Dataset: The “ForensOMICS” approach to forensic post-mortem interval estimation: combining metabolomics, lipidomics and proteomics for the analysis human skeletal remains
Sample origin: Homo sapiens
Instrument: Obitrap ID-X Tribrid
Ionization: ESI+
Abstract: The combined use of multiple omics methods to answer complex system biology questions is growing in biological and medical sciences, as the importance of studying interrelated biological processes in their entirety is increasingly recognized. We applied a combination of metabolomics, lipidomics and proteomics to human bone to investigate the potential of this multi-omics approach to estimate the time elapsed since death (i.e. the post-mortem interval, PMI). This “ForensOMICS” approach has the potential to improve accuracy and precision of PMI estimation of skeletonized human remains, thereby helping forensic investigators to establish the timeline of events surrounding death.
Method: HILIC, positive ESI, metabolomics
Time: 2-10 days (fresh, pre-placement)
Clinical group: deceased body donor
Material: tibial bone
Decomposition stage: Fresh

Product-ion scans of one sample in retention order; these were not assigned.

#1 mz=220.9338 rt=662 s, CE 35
59.141 17; 59.280 17; 59.399 17; 73.011 17; 84.555 16; 85.623 17; 90.976 100; 107.532 17; 173.461 74

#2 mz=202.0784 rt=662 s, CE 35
56.895 3; 125.841 3; 142.996 3; 143.175 4; 202.077 100

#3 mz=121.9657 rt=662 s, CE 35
62.929 61; 80.049 62; 93.057 100; 107.141 74

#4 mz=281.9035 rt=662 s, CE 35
57.992 33; 65.044 32; 90.976 100; 98.863 37; 191.003 31

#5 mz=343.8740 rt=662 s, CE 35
89.059 100; 89.888 15; 133.085 31; 153.128 15; 191.983 14; 211.852 14; 327.200 20

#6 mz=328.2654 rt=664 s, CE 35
75.026 13; 93.036 27; 98.984 100; 117.073 14; 146.911 13; 234.952 14; 244.306 13; 246.905 13; 304.230 19

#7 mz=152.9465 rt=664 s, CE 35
57.952 43; 61.704 50; 69.805 43; 83.977 54; 87.585 46; 98.762 44; 102.021 51; 147.260 52; 147.339 51; 147.349 88; 147.358 100; 147.367 100; 147.376 73; 147.395 47

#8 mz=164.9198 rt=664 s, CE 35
66.663 85; 77.400 91; 77.812 80; 79.205 100; 106.146 98; 108.896 81; 124.395 83; 135.556 85; 144.679 86; 154.286 86; 162.413 82

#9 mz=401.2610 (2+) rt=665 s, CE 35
89.059 28; 89.977 19; 98.415 19; 131.493 27; 149.419 23; 152.240 27; 153.165 20; 163.782 26; 173.456 100; 173.466 95; 177.111 24; 221.138 29; 246.306 30; 304.190 37

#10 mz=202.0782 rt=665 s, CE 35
53.021 3; 55.261 3; 57.227 3; 62.597 3; 63.661 3; 64.787 4; 70.044 3; 74.487 4; 75.116 3; 102.638 3; 122.692 3; 141.734 3; 173.458 10; 202.077 100

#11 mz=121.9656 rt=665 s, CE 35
50.782 89; 54.517 93; 59.306 95; 77.125 100

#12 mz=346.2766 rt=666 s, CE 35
75.026 64; 93.036 100; 117.072 30; 304.230 65

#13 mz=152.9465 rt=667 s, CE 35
52.621 76; 52.676 100; 76.300 86

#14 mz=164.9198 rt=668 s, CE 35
52.622 74; 70.492 76; 73.044 76; 84.122 80; 89.831 74; 107.242 69; 112.206 76; 120.414 77; 127.621 66; 138.660 71; 141.332 68; 164.920 100

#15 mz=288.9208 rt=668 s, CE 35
57.069 31; 90.976 100; 165.151 14; 171.137 33; 178.840 11; 220.934 16; 230.772 11

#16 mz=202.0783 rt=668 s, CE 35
53.015 3; 136.079 3; 157.990 3; 202.077 100

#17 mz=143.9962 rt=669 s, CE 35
57.067 57; 84.959 66; 98.096 100; 111.913 56

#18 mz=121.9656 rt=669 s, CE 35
65.067 44; 73.885 50; 74.983 49; 93.057 51; 94.065 100

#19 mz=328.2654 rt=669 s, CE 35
75.026 59; 89.059 35; 93.036 65; 98.984 100; 117.072 29; 246.836 22

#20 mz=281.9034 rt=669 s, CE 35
73.013 46; 87.043 62; 90.976 100; 195.192 42

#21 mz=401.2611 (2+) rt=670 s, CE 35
89.059 16; 133.085 17; 172.689 13; 173.461 100; 214.241 13; 238.475 18; 276.742 15; 278.132 16; 309.885 15; 328.028 14; 449.143 16; 557.195 15; 562.865 15; 621.900 16

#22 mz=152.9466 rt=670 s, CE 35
58.018 54; 59.905 80; 65.001 55; 73.959 64; 84.900 67; 89.093 100; 108.044 85; 143.962 59; 148.974 73

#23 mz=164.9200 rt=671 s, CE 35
83.062 64; 116.855 60; 131.947 77; 164.920 100

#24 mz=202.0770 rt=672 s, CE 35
100.119 4; 161.126 3; 202.077 100

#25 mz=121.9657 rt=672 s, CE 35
65.949 53; 84.955 60; 94.065 100

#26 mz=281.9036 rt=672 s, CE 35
56.995 82; 57.947 97; 65.883 85; 97.976 100; 159.043 81; 161.085 87; 169.112 96; 267.891 97

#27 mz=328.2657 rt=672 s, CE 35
75.026 36; 81.100 16; 92.011 15; 93.036 42; 93.052 15; 98.984 100; 99.964 16; 101.130 14; 117.072 18; 165.987 15; 209.919 17; 283.174 15; 299.904 15

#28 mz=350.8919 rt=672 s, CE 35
84.087 100; 115.975 91; 238.810 90; 255.252 94; 326.164 89; 329.702 95; 346.361 93

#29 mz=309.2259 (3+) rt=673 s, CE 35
124.882 16; 128.691 15; 133.726 15; 138.531 14; 155.774 14; 156.818 15; 163.378 16; 164.298 14; 173.461 100; 197.954 15; 291.193 17; 500.691 21; 513.646 21; 551.436 19

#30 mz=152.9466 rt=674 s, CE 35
59.548 94; 67.573 83; 71.232 75; 75.149 92; 78.872 83; 79.357 85; 90.998 83; 100.794 90; 104.381 100; 122.407 78; 124.226 95

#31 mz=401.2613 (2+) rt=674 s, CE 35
99.367 49; 106.904 48; 124.924 55; 128.311 53; 144.480 55; 146.199 53; 173.457 83; 173.464 100; 202.187 62; 235.455 65; 309.683 67; 401.259 80; 413.659 65; 704.338 79

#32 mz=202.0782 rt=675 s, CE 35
97.068 3; 97.891 4; 102.091 4; 146.906 3; 156.803 3; 171.854 3; 185.047 3; 185.095 3; 202.077 100

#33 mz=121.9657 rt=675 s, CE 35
93.057 95; 94.065 100; 96.134 62

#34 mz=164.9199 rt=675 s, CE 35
73.077 100; 81.918 100; 108.905 93; 129.092 90

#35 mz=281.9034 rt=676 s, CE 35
68.047 44; 87.043 49; 88.035 41; 90.976 100; 98.863 40; 105.994 43; 212.022 54; 220.977 46

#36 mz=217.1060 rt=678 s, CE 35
68.005 32; 80.947 100; 83.049 36; 89.904 31; 134.115 32; 217.104 83

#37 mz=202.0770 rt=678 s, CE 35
52.637 3; 56.388 3; 58.675 3; 61.198 3; 64.133 3; 171.236 4; 173.460 7; 202.077 100

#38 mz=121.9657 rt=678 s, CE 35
64.449 55; 70.473 38; 77.150 46; 93.057 100; 118.007 43

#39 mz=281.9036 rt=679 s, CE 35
59.045 42; 90.976 100; 131.033 47; 193.080 45; 209.917 53; 223.749 44

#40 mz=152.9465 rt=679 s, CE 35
52.499 100; 56.999 77; 79.181 83; 87.470 86; 127.373 86; 135.257 94

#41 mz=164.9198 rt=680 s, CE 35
52.980 51; 70.195 59; 78.236 51; 91.575 62; 117.287 56; 147.344 83; 147.352 87; 147.361 84; 147.372 100; 147.381 89

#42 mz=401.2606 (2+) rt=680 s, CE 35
120.674 20; 121.362 21; 128.009 23; 140.119 20; 151.990 21; 162.877 21; 164.814 28; 173.455 62; 173.464 100; 227.454 25; 251.473 31; 298.948 25; 370.013 30; 612.206 28

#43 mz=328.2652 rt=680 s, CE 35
75.026 33; 93.036 45; 95.059 18; 98.984 100; 117.072 39; 130.029 15; 169.881 19; 236.738 17; 283.175 26

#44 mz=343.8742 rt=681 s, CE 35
89.059 100; 133.085 34; 155.803 10; 327.200 24

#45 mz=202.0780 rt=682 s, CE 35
85.960 4; 101.850 3; 101.854 3; 102.918 3; 202.077 100

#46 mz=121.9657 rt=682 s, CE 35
55.909 79; 77.948 67; 93.057 84; 94.065 100; 98.963 84

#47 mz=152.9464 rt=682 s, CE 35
50.013 76; 53.998 83; 73.004 73; 81.870 86; 108.044 100

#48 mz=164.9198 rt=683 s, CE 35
62.016 89; 62.071 86; 112.072 100; 124.894 90

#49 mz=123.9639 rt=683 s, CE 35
78.002 99; 84.893 72; 93.029 86; 99.040 84; 112.039 100

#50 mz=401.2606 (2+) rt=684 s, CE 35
89.059 19; 140.914 14; 153.580 14; 161.989 13; 163.416 14; 173.462 100; 181.612 16; 188.876 17; 197.296 16; 273.860 18; 278.228 18; 280.115 16; 357.599 20; 392.669 17

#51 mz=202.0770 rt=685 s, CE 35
68.982 3; 87.902 3; 109.068 4; 202.077 100

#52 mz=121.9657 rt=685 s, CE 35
50.031 76; 66.967 90; 93.057 81; 94.065 100

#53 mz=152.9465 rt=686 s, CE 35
61.671 72; 62.307 79; 63.519 74; 64.126 100; 69.844 74; 71.690 72; 72.998 79; 106.642 80; 122.800 64; 130.697 68; 148.095 70; 148.939 78

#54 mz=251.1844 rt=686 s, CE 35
59.049 100; 73.954 15; 84.899 17; 98.984 63

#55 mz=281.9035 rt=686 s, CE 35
87.044 100; 101.941 73; 138.935 76; 253.275 78

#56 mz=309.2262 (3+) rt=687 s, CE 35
147.345 44; 147.354 93; 147.363 80; 147.372 73; 147.380 52; 152.648 47; 173.460 100; 201.139 47; 207.868 48; 247.858 50; 304.544 51; 341.636 53; 506.748 54; 718.121 60

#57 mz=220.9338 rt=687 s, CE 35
54.086 16; 55.280 16; 60.356 15; 60.554 16; 71.131 17; 77.382 16; 86.232 16; 87.974 16; 90.976 100; 94.410 18; 113.394 16; 173.458 37; 173.465 18

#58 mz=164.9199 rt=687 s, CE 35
53.097 91; 63.742 80; 65.299 85; 74.300 88; 75.683 88; 85.523 90; 88.007 100; 94.682 89; 107.096 87; 107.232 81; 114.365 93; 129.164 96; 130.617 88; 138.331 97

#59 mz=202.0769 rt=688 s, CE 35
176.886 4; 198.072 3; 202.077 100

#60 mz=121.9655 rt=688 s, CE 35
53.872 81; 58.720 92; 59.765 76; 59.862 78; 81.613 77; 81.836 89; 90.294 79; 110.550 100

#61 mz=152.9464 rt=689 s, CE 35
77.072 68; 97.114 72; 103.034 64; 108.044 100

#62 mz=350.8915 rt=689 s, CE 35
73.079 68; 90.976 100; 95.122 74; 96.869 74; 312.079 64; 329.052 63

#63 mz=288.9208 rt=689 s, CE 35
57.069 49; 90.976 100; 171.137 62; 220.933 34

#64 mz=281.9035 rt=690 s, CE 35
86.087 57; 87.994 59; 90.976 100; 201.027 58; 238.171 57; 261.249 56

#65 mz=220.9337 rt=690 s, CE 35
64.980 29; 90.976 100; 117.069 37; 130.126 26

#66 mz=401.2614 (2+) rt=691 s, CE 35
120.586 41; 130.586 42; 147.349 84; 147.356 93; 147.368 57; 147.376 85; 173.458 100; 173.466 54; 203.785 45; 344.999 52; 355.665 59; 435.269 58; 477.864 60; 607.444 51

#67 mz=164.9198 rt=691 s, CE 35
67.003 100; 67.101 85; 157.858 93; 164.920 92

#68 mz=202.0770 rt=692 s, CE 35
62.095 3; 162.081 4; 200.120 3; 202.077 100

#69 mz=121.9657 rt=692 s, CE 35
69.894 84; 90.868 96; 93.057 100; 94.064 99

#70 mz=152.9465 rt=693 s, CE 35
110.868 84; 111.025 77; 112.918 75; 115.149 76; 116.119 94; 136.060 100

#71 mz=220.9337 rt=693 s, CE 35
59.918 33; 65.014 29; 65.016 23; 75.993 22; 90.976 100; 94.043 27; 108.141 21; 154.848 24; 167.946 24; 199.178 24

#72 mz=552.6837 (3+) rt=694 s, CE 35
145.542 39; 173.461 100; 185.954 43; 220.026 45; 229.157 44; 235.549 52; 241.923 43; 305.298 45; 363.032 48; 377.643 45; 527.936 54; 540.027 49; 764.820 51; 1357.998 60

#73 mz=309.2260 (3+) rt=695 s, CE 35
147.345 75; 147.355 98; 147.364 88; 147.374 66; 147.382 50; 173.462 100; 177.884 47; 242.649 56; 257.875 56; 265.353 50; 403.698 50; 405.187 53; 609.957 58; 884.316 62

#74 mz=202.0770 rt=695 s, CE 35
54.757 3; 56.678 3; 59.260 3; 60.616 3; 61.837 3; 65.428 3; 85.214 3; 85.800 4; 86.034 3; 91.546 3; 172.564 3; 173.457 8; 202.077 100

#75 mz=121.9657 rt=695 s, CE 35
72.989 47; 93.057 100; 113.991 53; 116.922 49

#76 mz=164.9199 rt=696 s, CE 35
56.891 90; 62.892 87; 112.007 100; 115.064 75

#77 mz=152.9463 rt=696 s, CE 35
53.200 60; 54.757 46; 91.776 50; 101.900 48; 108.044 100; 113.322 45; 115.988 52; 120.777 50

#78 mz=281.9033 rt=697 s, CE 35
85.876 100; 107.077 93; 190.890 99

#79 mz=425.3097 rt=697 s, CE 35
66.960 47; 90.976 100; 148.178 47; 153.858 43; 167.199 42; 220.933 54; 244.274 54; 288.920 60; 298.209 52; 369.793 51; 413.387 49

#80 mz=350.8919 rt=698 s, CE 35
72.011 70; 79.996 77; 123.940 83; 175.229 100; 200.188 76; 218.921 73; 257.028 78; 315.734 87

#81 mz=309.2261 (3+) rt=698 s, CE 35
99.928 33; 108.203 44; 114.066 31; 120.333 35; 121.623 35; 129.039 46; 158.639 43; 165.915 46; 173.463 100; 198.650 55; 385.039 64; 407.100 63; 425.955 63; 753.011 54

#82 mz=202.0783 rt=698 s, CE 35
53.989 3; 62.897 4; 96.875 3; 106.080 3; 202.077 100

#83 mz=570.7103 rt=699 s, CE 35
73.052 76; 75.092 70; 81.901 84; 89.059 91; 121.984 70; 157.011 72; 203.794 79; 225.938 87; 259.107 79; 293.804 100; 325.810 77; 336.179 79; 432.840 73; 509.984 88

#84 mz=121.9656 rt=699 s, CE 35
67.850 91; 82.555 75; 84.607 75; 94.064 84; 94.483 93; 117.792 100

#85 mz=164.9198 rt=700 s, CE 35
60.018 91; 67.969 86; 79.044 75; 147.010 96; 164.920 100

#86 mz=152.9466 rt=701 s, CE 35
73.590 41; 88.114 50; 98.969 39; 110.628 46; 129.398 37; 147.328 42; 147.346 66; 147.356 71; 147.364 100; 147.373 57

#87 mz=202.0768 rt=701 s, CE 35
59.947 3; 72.984 3; 144.097 3; 179.952 3; 202.077 100

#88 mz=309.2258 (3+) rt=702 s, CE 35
139.305 21; 173.459 100; 226.373 24; 232.381 26; 272.063 29; 292.848 28; 420.930 31; 489.292 29; 489.462 29; 601.650 28; 640.951 30; 721.980 28; 831.021 29; 911.801 29

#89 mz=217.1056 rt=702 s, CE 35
73.007 79; 80.947 100; 105.936 81; 110.147 70; 111.043 96; 125.108 77; 155.070 85; 159.166 77

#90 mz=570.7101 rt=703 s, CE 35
89.059 100; 97.061 44; 380.233 49; 458.870 55

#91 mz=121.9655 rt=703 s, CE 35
52.677 73; 56.101 67; 80.049 100; 99.805 66; 110.476 74
